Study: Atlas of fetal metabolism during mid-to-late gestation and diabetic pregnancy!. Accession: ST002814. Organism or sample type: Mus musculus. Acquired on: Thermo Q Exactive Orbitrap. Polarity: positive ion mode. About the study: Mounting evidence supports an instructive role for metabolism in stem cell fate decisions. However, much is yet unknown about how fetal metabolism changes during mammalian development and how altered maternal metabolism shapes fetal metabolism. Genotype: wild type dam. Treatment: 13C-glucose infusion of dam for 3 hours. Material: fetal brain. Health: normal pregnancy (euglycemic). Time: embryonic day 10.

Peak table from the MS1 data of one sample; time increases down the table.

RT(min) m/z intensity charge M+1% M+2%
4.43 480.160 2.3e4 - - -
4.43 321.040 2.3e4 - - -
4.43 441.088 2.2e4 - - -
4.43 173.092 2.2e4 - - -
4.43 224.127 1.5e4 - - -
4.48 420.178 1.6e5 1 18 -
4.48 345.129 1.2e5 - - -
4.48 198.087 1.1e5 - - -
4.48 136.075 1.1e5 - - -
4.48 175.001 8.8e4 - - -
4.48 417.175 5.2e4 - - -
4.48 295.065 5.0e4 - - -
4.48 174.054 4.8e4 - - -
4.48 184.060 3.9e4 - - -
4.48 263.195 3.4e4 - - -
4.48 307.092 3.2e4 - - -
4.48 416.204 3.0e4 - - -
4.48 175.998 2.9e4 - - -
4.48 253.055 2.7e4 - - -
4.48 267.133 2.2e4 - - -
4.48 141.113 1.9e4 - - -
4.48 74.097 1.8e4 - - -
4.53 204.156 2.6e5 - - -
4.53 350.191 2.2e5 1 29 17
4.53 222.107 1.8e5 - - -
4.53 204.199 1.6e5 - - -
4.53 233.112 1.4e5 - - -
4.53 85.028 1.2e5 - - -
4.53 132.093 1.1e5 - - -
4.53 204.163 1.0e5 - - -
4.53 132.090 9.9e4 - - -
4.53 427.180 5.1e4 - - -
4.53 353.201 4.2e4 - - -
4.53 256.096 4.2e4 - - -
4.53 210.079 2.6e4 - - -
4.53 364.135 2.5e4 - - -
4.53 209.059 2.5e4 - - -
4.53 244.128 2.3e4 - - -
4.53 370.114 1.7e4 - - -
4.59 342.310 1.9e5 - - -
4.59 76.076 1.8e5 - - -
4.59 132.122 1.5e5 - - -
4.59 132.143 1.5e5 - - -
4.59 204.101 1.3e5 - - -
4.59 240.108 1.3e5 - - -
4.59 204.141 1.3e5 - - -
4.59 204.081 1.2e5 - - -
4.59 132.110 1.2e5 - - -
4.59 204.160 1.1e5 - - -
4.59 413.372 1.1e5 - - -
4.59 126.077 9.2e4 - - -
4.59 204.202 8.9e4 - - -
4.59 514.310 8.4e4 1 34 -
4.59 244.089 8.1e4 - - -
4.59 190.082 7.2e4 - - -
4.59 322.159 4.1e4 - - -
4.59 121.057 3.1e4 - - -
4.59 439.183 2.7e4 - - -
4.59 269.136 2.1e4 - - -
4.59 379.196 1.7e4 - - -
4.64 186.112 2.8e5 - - -
4.64 370.232 2.7e5 1 23 -
4.64 133.031 2.4e5 - - -
4.64 132.081 1.6e5 - - -
4.64 132.091 1.5e5 - - -
4.64 87.100 1.3e5 - - -
4.64 102.066 1.1e5 - - -
4.64 122.069 7.4e4 - - -
4.64 145.049 6.2e4 - - -
4.64 247.047 5.5e4 - - -
4.64 413.139 5.0e4 - - -
4.64 452.165 4.5e4 - - -
4.64 444.268 3.7e4 - - -
4.64 208.190 2.9e4 - - -
4.69 204.153 3.0e5 1 15 10
4.69 204.045 2.3e5 - - -
4.69 187.107 1.4e5 - - -
4.69 204.110 1.4e5 - - -
4.69 205.120 1.3e5 - - -
4.69 255.094 4.7e4 - - -
4.75 204.088 2.6e5 1 15 14
4.75 193.094 1.8e5 - - -
4.75 132.111 1.5e5 - - -
4.75 320.180 1.3e5 - - -
4.75 392.147 1.3e5 - - -
4.75 204.107 9.3e4 - - -
4.75 209.068 8.1e4 - - -
4.75 118.064 7.6e4 - - -
4.75 214.126 4.0e4 - - -
4.75 747.267 3.9e4 - - -
4.75 204.355 3.1e4 - - -
4.80 286.096 2.8e5 - - -
4.80 130.050 2.0e5 - - -
4.80 217.117 1.0e5 - - -
4.80 119.093 9.3e4 - - -
4.80 368.147 8.5e4 - - -
4.80 155.044 8.1e4 - - -
4.80 118.109 6.9e4 - - -
4.80 150.045 6.8e4 - - -
4.80 193.154 6.3e4 - - -
4.80 491.251 6.2e4 - - -
4.80 291.069 5.0e4 - - -
4.80 414.129 4.8e4 - - -
4.80 205.118 4.5e4 - - -
4.80 292.149 4.3e4 - - -
4.80 132.223 3.8e4 - - -
4.80 172.060 3.2e4 - - -
4.80 259.103 3.1e4 - - -
4.80 617.177 3.1e4 - - -
4.85 150.052 2.4e5 - - -
4.85 150.039 2.1e5 - - -
4.85 204.093 2.0e5 - - -
4.85 150.080 2.0e5 - - -
4.85 150.053 1.8e5 - - -
4.85 321.201 1.4e5 - - -
4.85 151.055 1.2e5 - - -
4.85 388.188 7.7e4 - - -
4.85 338.136 7.4e4 - - -
4.85 186.160 6.9e4 - - -
4.85 288.191 6.6e4 - - -
4.85 172.040 5.7e4 - - -
4.85 131.980 5.0e4 - - -
4.85 248.108 4.7e4 - - -
4.85 366.186 4.4e4 - - -
4.85 202.118 4.3e4 - - -
4.85 81.045 2.0e4 - - -
4.90 151.057 2.0e5 - - -
4.90 211.068 1.6e5 1 19 -
4.90 445.163 9.9e4 - - -
4.90 111.055 9.1e4 - - -
4.90 102.055 7.2e4 - - -
4.90 676.205 5.9e4 - - -
4.90 192.024 5.3e4 - - -
4.90 194.022 4.5e4 - - -
4.90 153.068 4.0e4 - - -
4.90 320.162 4.0e4 - - -
4.90 249.146 3.8e4 - - -
4.90 224.185 2.8e4 - - -
4.90 166.053 2.7e4 - - -
4.90 765.223 2.6e4 - - -
4.90 74.024 2.5e4 - - -
4.95 213.123 3.3e5 - - -
4.95 118.079 3.2e5 - - -
4.95 150.037 2.2e5 - - -
4.95 150.063 1.4e5 - - -
4.95 150.076 1.3e5 - - -
4.95 150.066 1.1e5 - - -
4.95 176.139 1.1e5 - - -
4.95 150.083 1.1e5 - - -
4.95 150.032 9.9e4 - - -
4.95 269.087 7.7e4 - - -
4.95 150.048 6.6e4 - - -
4.95 336.175 6.3e4 - - -
4.95 190.090 5.3e4 - - -
4.95 257.073 5.2e4 - - -
4.95 341.134 4.7e4 - - -
4.95 270.143 3.1e4 - - -
5.00 150.078 2.7e5 - - -
5.00 243.052 2.4e5 - - -
5.00 150.009 1.4e5 - - -
5.00 119.016 1.1e5 - - -
5.00 136.042 1.1e5 - - -
5.00 176.128 1.0e5 - - -
5.00 423.181 7.0e4 - - -
5.00 248.104 5.9e4 - - -
5.00 249.060 4.6e4 - - -
5.00 206.094 4.1e4 - - -
5.00 284.293 2.8e4 - - -
5.05 150.107 1.2e5 - - -
5.05 227.063 9.2e4 - - -
5.05 375.201 7.4e4 - - -
5.05 420.196 4.7e4 - - -
5.05 257.123 4.5e4 - - -
5.05 354.131 4.4e4 - - -
5.05 405.196 4.4e4 - - -
5.05 129.066 4.1e4 - - -
5.05 473.176 3.9e4 - - -
5.05 310.175 3.7e4 - - -
5.05 252.161 3.6e4 - - -
5.05 354.146 3.2e4 - - -
5.10 144.080 1.4e5 - - -
5.10 159.091 8.5e4 - - -
5.10 170.059 8.2e4 - - -
5.10 201.086 6.9e4 - - -
5.10 183.185 6.1e4 - - -
5.10 106.050 5.1e4 - - -
5.10 227.113 4.7e4 - - -
5.10 406.180 4.4e4 - - -
5.10 205.018 4.1e4 - - -
5.10 152.065 4.1e4 - - -
5.10 435.123 3.9e4 - - -
5.10 456.102 3.8e4 - - -
5.10 215.163 3.3e4 - - -
5.10 174.112 3.0e4 - - -
5.10 339.057 2.5e4 - - -
5.10 329.004 2.4e4 - - -
5.10 336.191 1.6e4 - - -
5.16 146.060 2.3e5 - - -
5.16 205.081 2.2e5 - - -
5.16 184.071 1.5e5 - - -
